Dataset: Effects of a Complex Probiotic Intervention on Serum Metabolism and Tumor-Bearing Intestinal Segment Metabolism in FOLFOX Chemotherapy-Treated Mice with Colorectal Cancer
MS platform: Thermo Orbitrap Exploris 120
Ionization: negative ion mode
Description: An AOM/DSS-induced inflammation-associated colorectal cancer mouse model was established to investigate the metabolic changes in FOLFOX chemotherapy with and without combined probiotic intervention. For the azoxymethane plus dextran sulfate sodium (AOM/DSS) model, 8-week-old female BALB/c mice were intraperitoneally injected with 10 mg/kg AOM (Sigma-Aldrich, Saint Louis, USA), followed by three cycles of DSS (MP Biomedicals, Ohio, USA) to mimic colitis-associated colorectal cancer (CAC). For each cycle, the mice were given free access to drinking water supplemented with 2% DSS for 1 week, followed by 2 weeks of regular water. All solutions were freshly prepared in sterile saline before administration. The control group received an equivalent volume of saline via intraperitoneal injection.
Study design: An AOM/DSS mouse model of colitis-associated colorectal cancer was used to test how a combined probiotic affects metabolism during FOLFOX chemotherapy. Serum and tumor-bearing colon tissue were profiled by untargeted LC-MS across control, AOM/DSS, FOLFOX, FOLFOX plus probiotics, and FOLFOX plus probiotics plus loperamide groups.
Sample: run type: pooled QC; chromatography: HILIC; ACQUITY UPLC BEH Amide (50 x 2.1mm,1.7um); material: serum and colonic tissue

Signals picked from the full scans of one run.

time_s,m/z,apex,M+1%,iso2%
225,71.014,5.1e4,-,-
225,332.088,5.0e4,-,-
225,163.024,4.7e4,-,-
225,257.938,4.6e4,-,-
225,683.098,4.5e4,52,-
225,267.024,4.5e4,-,-
225,231.059,4.5e4,-,-
225,90.009,4.5e4,-,-
225,418.324,4.5e4,-,-
225,111.020,4.2e4,-,-
225,174.992,4.0e4,-,-
225,149.045,4.0e4,-,-
225,75.008,3.9e4,-,-
225,241.043,3.8e4,-,-
225,114.019,3.4e4,-,-
225,413.104,3.2e4,-,-
225,322.112,3.2e4,-,-
225,112.040,3.2e4,-,-
225,329.086,3.0e4,-,-
225,177.040,3.0e4,-,-
225,199.170,2.9e4,-,-
225,203.093,2.7e4,-,-
225,259.091,2.6e4,-,-
226,193.035,8.9e5,5,-
226,131.034,4.3e5,-,-
226,299.096,2.5e5,-,-
226,200.056,1.1e5,-,-
226,168.077,8.3e4,-,-
226,319.026,6.4e4,-,-
226,258.070,6.1e4,-,-
226,586.085,5.6e4,-,-
226,206.021,5.6e4,-,-
226,224.068,5.4e4,-,-
226,283.256,5.3e4,-,-
226,249.015,4.4e4,-,-
226,504.083,4.1e4,-,-
226,231.035,3.5e4,-,-
226,292.015,2.9e4,-,-
226,209.045,2.6e4,-,-
226,188.056,4.7e5,-,-
226,189.012,4.6e5,-,-
226,201.996,2.6e5,-,-
226,216.023,2.1e5,-,-
226,278.012,7.4e4,-,-
226,220.007,4.1e4,-,-
226,239.039,4.0e4,-,-
226,186.038,3.4e4,-,-
227,121.032,6.9e5,-,-
227,330.031,3.8e4,-,-
227,303.996,3.1e4,-,-
227,559.121,2.4e4,-,-
227,395.115,2.4e4,-,-
228,142.051,6.9e4,-,-
228,425.122,6.1e4,-,-
228,299.025,5.6e4,-,-
228,495.055,5.1e4,-,-
228,579.038,2.6e4,-,-
229,214.048,7.5e5,5,-
229,296.051,3.5e4,-,-
229,174.040,6.9e5,-,-
229,342.139,3.9e4,-,-
230,404.104,1.7e5,12,-
230,401.129,4.5e4,-,-
231,174.088,3.2e5,7,-
231,256.091,5.7e4,-,-
232,259.065,1.3e5,6,-
232,131.082,9.5e4,-,-
232,147.029,9.1e4,-,-
233,146.045,6.8e5,6,-
233,152.059,6.2e5,-,-
233,231.023,1.2e5,-,-
233,416.178,1.1e5,-,-
233,237.037,1.1e5,-,-
233,674.813,5.6e4,77,-
233,237.083,5.6e4,-,-
233,250.030,5.3e4,-,-
233,256.044,4.9e4,-,-
233,173.056,4.0e4,-,-
233,365.058,3.8e4,-,-
233,168.027,3.6e4,-,-
233,343.076,3.1e4,-,-
233,359.043,2.8e4,-,-
233,332.033,2.8e4,-,-
233,321.094,2.6e4,-,-
233,314.097,2.5e4,-,-
233,307.114,3.4e4,-,-
234,288.119,3.6e4,-,-
237,141.017,1.1e6,-,-
237,300.085,2.7e5,-,-
237,226.048,2.4e5,-,-
237,322.066,3.4e4,-,-
237,147.963,3.6e4,-,-
237,344.957,3.5e4,-,-
237,146.972,2.6e4,-,-
238,217.082,3.3e4,-,-
240,324.092,8.8e4,-,-
240,146.958,2.9e4,-,-
241,141.017,9.7e5,-,-
241,239.114,2.7e5,12,-
241,386.032,8.0e4,-,-
241,321.117,3.6e4,-,-
241,426.960,3.4e4,-,-
241,146.959,2.6e4,-,-
241,590.966,2.4e4,-,-
242,262.954,2.9e4,-,-
242,146.973,2.9e4,-,-
242,463.011,2.4e4,-,-
242,381.008,2.4e4,-,-
243,225.099,1.6e5,8,11
243,162.939,3.5e4,-,-
243,167.931,3.4e4,-,-
244,133.014,6.1e5,-,-
244,172.957,2.1e5,-,-
244,508.963,3.3e4,-,-
244,232.978,3.0e4,-,-
244,442.992,2.5e4,-,-
245,88.987,4.6e4,-,-
246,133.014,1.2e6,-,-
246,203.067,3.3e4,-,-
247,141.016,1.7e6,-,-
247,89.024,1.6e6,4,-
247,195.926,1.6e6,-,-
247,236.883,1.4e6,-,-
247,336.857,1.3e6,-,-
247,176.916,1.1e6,-,-
247,254.893,1.0e6,-,-
247,456.806,8.3e5,-,-
247,97.959,6.0e5,-,-
247,96.964,5.3e5,-,-
247,314.876,5.2e5,-,-
247,96.956,5.0e5,-,-
247,96.956,5.0e5,-,-
247,101.024,4.8e5,-,-
247,352.831,3.3e5,-,-
247,232.882,2.8e5,-,-
247,292.894,2.7e5,-,-
247,118.941,2.6e5,-,-
247,73.029,2.3e5,-,-
247,103.040,2.2e5,-,-
247,79.957,2.2e5,-,-
247,96.954,2.0e5,-,-
247,116.071,1.9e5,-,-
247,218.904,1.9e5,-,-
247,198.918,1.9e5,-,-
247,330.839,1.6e5,-,-
247,130.087,1.5e5,-,-
247,338.852,1.4e5,-,-
247,297.242,1.3e5,17,-
247,112.051,1.3e5,-,-
247,131.034,9.0e4,-,-
247,114.056,8.8e4,-,-
247,113.024,8.3e4,-,-
247,156.926,7.2e4,-,-
247,102.056,7.1e4,-,-
247,294.886,6.7e4,-,-
247,178.962,6.6e4,-,-
247,223.082,5.9e4,-,-
247,125.899,5.4e4,-,-
247,283.255,5.4e4,-,-
247,111.020,5.0e4,-,-
247,125.024,4.2e4,-,-
247,119.035,4.2e4,-,-
247,256.960,4.0e4,-,-
247,234.878,3.7e4,-,-
247,329.248,2.8e4,-,-
247,434.863,2.7e4,-,-
247,182.988,2.7e4,-,-
247,117.055,2.5e4,-,-
247,191.055,2.5e4,-,-
247,149.944,2.5e4,-,-
248,96.962,7.1e5,14,83
248,259.838,5.4e5,-,-
248,96.964,3.9e5,-,-
248,253.216,2.5e5,-,-
248,179.882,2.0e5,-,-
248,198.927,1.4e5,-,-
248,88.040,1.2e5,-,-
248,227.201,1.1e5,-,-
248,123.902,1.0e5,-,-
248,257.239,7.7e4,-,-
248,112.985,7.4e4,-,-
248,143.034,7.2e4,-,-
248,90.009,6.3e4,-,-
248,269.211,6.0e4,-,-
248,275.020,5.3e4,-,-
248,171.102,5.3e4,-,-
248,71.014,5.2e4,-,-
248,122.024,5.0e4,-,-
248,75.008,4.9e4,-,-
248,142.050,4.6e4,-,-
248,115.040,4.4e4,-,-
248,199.133,3.8e4,-,-
248,307.263,3.5e4,-,-
248,112.040,3.3e4,-,-
248,199.170,3.3e4,-,-
248,220.178,3.2e4,-,-
248,105.989,3.0e4,-,-
248,134.915,2.9e4,-,-
248,203.022,2.9e4,-,-
248,116.035,2.8e4,-,-
248,239.059,2.8e4,-,-
248,311.294,2.7e4,-,-
248,299.258,2.7e4,-,-
249,196.885,2.9e5,-,-
249,158.993,2.8e5,-,-
249,327.232,1.2e5,36,-
249,312.880,1.2e5,-,-
249,272.918,1.0e5,-,-
249,94.980,1.0e5,-,-
249,494.762,6.7e4,-,-
249,374.813,6.2e4,-,-
249,171.910,5.5e4,-,-
249,98.024,4.8e4,-,-
249,267.232,4.7e4,-,-
249,157.123,3.0e4,-,-
249,162.893,2.7e4,-,-
249,155.034,2.6e4,-,-
249,312.854,8.7e5,5,-
249,310.854,5.9e5,-,-
249,269.942,5.8e5,-,-
249,309.855,5.4e5,-,-
249,274.103,4.9e5,-,-
249,330.891,4.8e5,-,-
249,306.856,4.5e5,-,-
249,253.913,4.4e5,-,-
249,254.910,4.2e5,-,-
249,311.855,3.8e5,-,-
249,240.870,3.7e5,-,-
249,304.981,3.7e5,-,-
249,270.925,3.6e5,-,-
249,314.858,3.6e5,-,-
249,308.854,3.2e5,-,-
249,237.870,2.6e5,-,-
249,271.937,2.5e5,-,-
249,238.869,2.5e5,-,-
249,234.871,2.5e5,-,-
249,348.902,2.4e5,-,-
249,135.029,2.4e5,-,-
249,260.872,1.7e5,-,-
249,236.870,1.6e5,-,-
249,239.870,1.6e5,-,-
249,392.922,1.5e5,-,-
249,207.014,1.4e5,-,-
249,272.935,1.3e5,-,-
249,220.939,1.2e5,-,-
249,242.872,1.2e5,-,-
249,238.890,1.0e5,-,-
249,408.868,9.9e4,-,-
249,314.945,9.6e4,-,-
249,372.070,9.2e4,-,-
249,331.890,8.5e4,-,-
249,470.899,8.5e4,-,-
249,354.901,7.7e4,-,-
249,311.988,7.4e4,-,-
249,283.067,7.0e4,-,-
249,380.821,6.9e4,-,-
249,116.982,6.6e4,-,-
249,342.875,6.1e4,-,-
249,313.949,6.0e4,-,-
249,87.008,4.4e4,-,-
249,138.970,4.2e4,-,-
249,394.052,2.9e4,-,-
249,133.106,2.5e4,-,-
249,356.992,2.4e4,-,-
249,256.093,2.4e4,-,-
250,88.988,1.8e6,3,-
250,287.952,1.5e6,-,-
250,366.926,1.3e6,16,8
250,210.972,8.6e5,-,-
250,289.948,7.3e5,13,-
250,330.995,6.9e5,13,6
250,348.915,5.5e5,16,-
250,101.024,5.1e5,-,-
250,272.882,4.9e5,-,-
250,314.964,4.1e5,-,-
250,290.945,3.9e5,-,-
250,282.974,3.6e5,-,-
250,390.832,3.6e5,-,-
250,198.953,3.4e5,-,-
250,365.929,3.2e5,-,-
250,388.831,2.6e5,-,-
250,312.985,2.5e5,12,-
250,387.832,2.4e5,-,-
250,384.833,2.2e5,-,-
250,209.975,2.2e5,-,-
250,444.903,1.9e5,-,-
250,177.003,1.9e5,-,-
250,115.003,1.8e5,-,-
250,329.999,1.7e5,-,-
250,236.987,1.7e5,-,-
250,389.832,1.7e5,-,-
250,408.973,1.5e5,-,-
250,392.834,1.5e5,-,-
250,372.970,1.4e5,-,-
250,347.919,1.4e5,-,-
250,235.008,1.4e5,-,-
250,200.944,1.1e5,-,-
250,145.014,1.1e5,-,-
250,273.882,1.0e5,-,-
250,192.961,9.9e4,-,-
250,276.846,9.8e4,-,-
250,281.978,9.8e4,-,-
250,313.968,9.4e4,-,-
250,282.947,8.8e4,-,-
250,426.893,8.1e4,-,-
250,197.957,7.8e4,-,-
250,294.992,6.8e4,-,-
250,82.954,5.9e4,-,-
250,350.858,5.7e4,-,-
250,181.937,5.7e4,-,-
250,192.911,5.5e4,-,-
250,407.976,5.4e4,-,-
250,166.014,5.1e4,-,-
250,196.903,4.8e4,-,-
250,208.937,4.8e4,-,-
250,274.879,4.7e4,-,-
250,360.952,4.2e4,-,-
250,235.991,4.1e4,-,-
250,216.964,4.1e4,-,-
250,443.906,4.1e4,-,-
250,351.901,3.9e4,-,-
250,199.953,3.6e4,-,-
250,211.971,3.5e4,-,-
250,233.077,3.3e4,-,-
250,321.062,3.1e4,-,-
250,234.011,3.0e4,-,-
250,296.085,2.7e4,-,-
250,131.998,2.3e4,-,-
251,191.019,4.0e5,6,-
251,262.952,2.9e5,-,-
251,132.030,1.3e5,-,-
251,340.930,1.0e5,-,-
251,200.965,1.0e5,-,-
251,110.970,5.1e4,-,-
251,304.999,3.7e4,-,-
251,283.974,3.3e4,-,-
251,212.969,3.2e4,-,-
251,138.987,3.1e4,-,-
251,364.950,3.0e4,-,-
251,263.952,2.9e4,-,-
251,243.894,2.8e4,-,-
252,101.981,6.4e4,-,-
252,181.009,3.0e4,-,-
253,111.008,3.9e5,6,-
253,85.029,3.1e5,-,-
253,173.965,1.3e5,-,-
253,225.007,1.1e5,-,-
253,187.024,3.2e4,-,-
254,141.016,1.0e6,-,-
254,303.082,3.9e5,-,-
254,285.072,2.7e5,-,-
254,212.980,2.7e5,-,-
254,171.006,1.3e5,-,-
254,686.785,3.7e4,-,-
255,111.008,3.7e5,7,-
256,329.029,1.9e5,-,-
256,210.991,4.8e4,-,-
256,274.975,3.3e4,-,-
257,189.040,3.6e4,-,-
257,209.008,2.6e4,-,-
257,138.980,2.4e4,-,-
257,300.048,2.4e4,-,-
257,345.015,2.6e4,-,-
257,328.983,2.4e4,-,-
258,595.770,1.4e5,55,-
259,175.024,6.0e5,6,-
259,157.014,7.7e4,-,-
261,246.980,3.0e4,-,-
261,230.039,2.7e4,-,-
262,344.957,2.5e4,-,-
263,616.192,6.7e4,49,-
264,794.823,9.4e4,83,-
266,101.024,3.2e5,-,-
266,673.280,4.4e4,72,-
266,695.791,2.4e4,-,-
267,146.965,1.3e6,-,-
267,710.814,1.6e5,73,-
267,158.993,1.5e5,-,-
267,660.291,1.2e5,85,-
267,117.019,7.6e4,-,-
270,174.988,1.5e5,5,-
270,239.039,1.0e5,-,-
270,387.025,2.7e4,-,-
271,781.317,2.9e5,85,-
272,88.988,5.3e5,-,-
272,520.543,2.6e4,72,-
273,803.829,9.2e4,74,-
273,381.008,3.1e4,-,-
273,203.103,2.9e4,-,-
274,818.851,1.2e6,85,-
274,829.842,1.4e5,82,-
274,840.832,5.7e4,70,-
274,837.829,5.1e4,51,-
274,90.984,4.4e4,-,-
274,91.040,3.7e4,-,-
274,859.811,2.3e4,90,-
274,768.327,3.9e5,78,-
274,147.029,9.3e4,-,-
274,545.565,9.1e4,93,-
274,787.316,3.7e4,67,-
